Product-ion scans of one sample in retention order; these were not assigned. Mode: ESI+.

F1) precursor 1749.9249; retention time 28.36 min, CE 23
**BIG PEAKS, 40-100%** 1499.7736	1366.6855	597.1263	1216.6228	320.7036	424.1839	347.7183	853.0899	541.2628	345.0196	291.1272

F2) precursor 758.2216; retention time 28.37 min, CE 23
**SMALL PEAKS, 0-10%** 758.2238	202.0892	475.0038	80.9480	94.8683	499.7350
**MID-SIZE PEAKS, 10-40%** 281.0518	225.0432	239.0950	221.0845	341.0181	295.1035	149.0451
**BIG PEAKS, 40-100%** 299.0619	429.0886	503.1076	355.0699	359.0290	415.0363

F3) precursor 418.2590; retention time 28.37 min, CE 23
**BIG PEAKS, 40-100%** 202.0893	88.9785	154.0196	242.2622	56.9872	185.8471

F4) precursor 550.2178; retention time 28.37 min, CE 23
**BIG PEAKS, 40-100%** 254.6277	82.7984	114.5255	371.3928	463.6185	154.5500	76.6535	223.4695	63.0072	89.5885	525.0432

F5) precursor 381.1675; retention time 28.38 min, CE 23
**SMALL PEAKS, 0-10%** 85.2917	265.7489	109.5397	234.6975	55.4260
**BIG PEAKS, 40-100%** 381.1673

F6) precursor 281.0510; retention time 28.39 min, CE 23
**MID-SIZE PEAKS, 10-40%** 234.2619	138.0944	152.9771	142.1517	246.9080
**BIG PEAKS, 40-100%** 281.0520	228.9647	202.0893	67.0740

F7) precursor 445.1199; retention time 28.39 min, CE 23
**BIG PEAKS, 40-100%** 88.9784	109.9951	152.1461	342.4077

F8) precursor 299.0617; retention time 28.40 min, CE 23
**BIG PEAKS, 40-100%** 202.0894	87.9865	194.6211	162.6741

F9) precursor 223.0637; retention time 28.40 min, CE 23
**MID-SIZE PEAKS, 10-40%** 116.9329	65.0157	84.0418
**BIG PEAKS, 40-100%** 223.0633

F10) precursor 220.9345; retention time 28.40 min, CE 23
**MID-SIZE PEAKS, 10-40%** 203.0809	200.0955	87.0914	185.9366	107.9852	89.9699
**BIG PEAKS, 40-100%** 202.0775	90.9768

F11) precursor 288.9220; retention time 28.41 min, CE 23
**MID-SIZE PEAKS, 10-40%** 90.9768	220.9347	200.2279
**BIG PEAKS, 40-100%** 202.0783

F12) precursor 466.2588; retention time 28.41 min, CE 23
**MID-SIZE PEAKS, 10-40%** 203.0832	102.0129	442.2434	357.7230	404.0455	227.9270	332.0806	121.0915	70.0448	402.7715	77.9184
**BIG PEAKS, 40-100%** 202.0778

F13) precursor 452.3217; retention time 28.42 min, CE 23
**MID-SIZE PEAKS, 10-40%** 203.0837	204.7727	88.9781	314.8720	52.0376	66.9946	313.9111	264.3066	371.9551
**BIG PEAKS, 40-100%** 202.0779

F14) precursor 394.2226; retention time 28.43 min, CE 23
**MID-SIZE PEAKS, 10-40%** 88.9782	228.9651	223.7590
**BIG PEAKS, 40-100%** 202.0772

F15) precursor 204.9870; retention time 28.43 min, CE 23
**MID-SIZE PEAKS, 10-40%** 88.9781	189.0738	70.8821
**BIG PEAKS, 40-100%** 204.9867	202.0773

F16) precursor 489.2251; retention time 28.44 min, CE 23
**SMALL PEAKS, 0-10%** 480.2769	88.1099	195.9798
**MID-SIZE PEAKS, 10-40%** 228.9658	203.0819
**BIG PEAKS, 40-100%** 489.2246	202.0774

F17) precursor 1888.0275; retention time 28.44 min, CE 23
**MID-SIZE PEAKS, 10-40%** 769.1678	374.3127	244.8684	263.6522	320.0222	1837.8356	203.0824	171.8021	187.2422	330.8050
**BIG PEAKS, 40-100%** 202.0778

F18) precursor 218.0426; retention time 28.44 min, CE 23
**MID-SIZE PEAKS, 10-40%** 51.1489	102.4563	98.6964	69.7390	111.3687	84.7368	153.6279	83.6313	129.3939	91.0311
**BIG PEAKS, 40-100%** 218.0426	202.0778

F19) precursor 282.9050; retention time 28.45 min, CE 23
**BIG PEAKS, 40-100%** 66.2719	196.0965	181.2729

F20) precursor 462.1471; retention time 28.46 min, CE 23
**BIG PEAKS, 40-100%** 228.9662	202.0658	102.8549	73.8843	352.2927	224.8255	440.0547	177.8384	199.1213

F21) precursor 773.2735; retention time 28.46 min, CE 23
**BIG PEAKS, 40-100%** 202.0659	328.9171	107.9668	369.1201	265.7179	88.9782	99.9118	260.8503	122.9170	134.1302	632.1218	742.3586	322.3553	176.1097

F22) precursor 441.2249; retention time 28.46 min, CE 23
**SMALL PEAKS, 0-10%** 55.0806	167.9679	392.0284
**BIG PEAKS, 40-100%** 441.2244

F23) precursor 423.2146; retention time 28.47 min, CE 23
**SMALL PEAKS, 0-10%** 88.9784	416.3734	85.0943	230.8983
**BIG PEAKS, 40-100%** 423.2138

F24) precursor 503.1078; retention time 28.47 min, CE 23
**MID-SIZE PEAKS, 10-40%** 281.0512	226.2633	353.4272
**BIG PEAKS, 40-100%** 299.0619	415.0368

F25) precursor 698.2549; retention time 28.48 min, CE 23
**BIG PEAKS, 40-100%** 202.0658	295.1035	239.0951	141.1309	662.2371	372.1990	106.8531	238.9042	201.1155	156.1964	672.6837

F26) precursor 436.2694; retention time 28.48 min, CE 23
**BIG PEAKS, 40-100%** 228.9703	118.0443	164.9200	307.2002	256.8354	224.1051	56.0672	354.7791	99.1252

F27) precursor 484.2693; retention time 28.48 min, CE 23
**BIG PEAKS, 40-100%** 484.2746	95.0881	88.9780	130.6632	95.8260	140.5013	277.6771	105.3590	59.6726	302.4324	92.7614

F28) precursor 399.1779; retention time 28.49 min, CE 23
**SMALL PEAKS, 0-10%** 352.7525	289.6945	274.0353
**BIG PEAKS, 40-100%** 399.1776

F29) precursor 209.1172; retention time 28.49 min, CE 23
**BIG PEAKS, 40-100%** 209.1173	135.0805

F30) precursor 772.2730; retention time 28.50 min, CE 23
**MID-SIZE PEAKS, 10-40%** 677.4603	297.0849	668.1738	281.0513	87.8721	112.1423
**BIG PEAKS, 40-100%** 228.9624

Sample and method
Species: Homo sapiens
Mass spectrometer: Thermo Orbitrap Exploris 240
Treatment: mock infection
Time: 48 hours post infection
Strain: HFF-hTERT fibroblasts
Material: cultured fibroblast cells
Run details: infection status: Uninfected
Title: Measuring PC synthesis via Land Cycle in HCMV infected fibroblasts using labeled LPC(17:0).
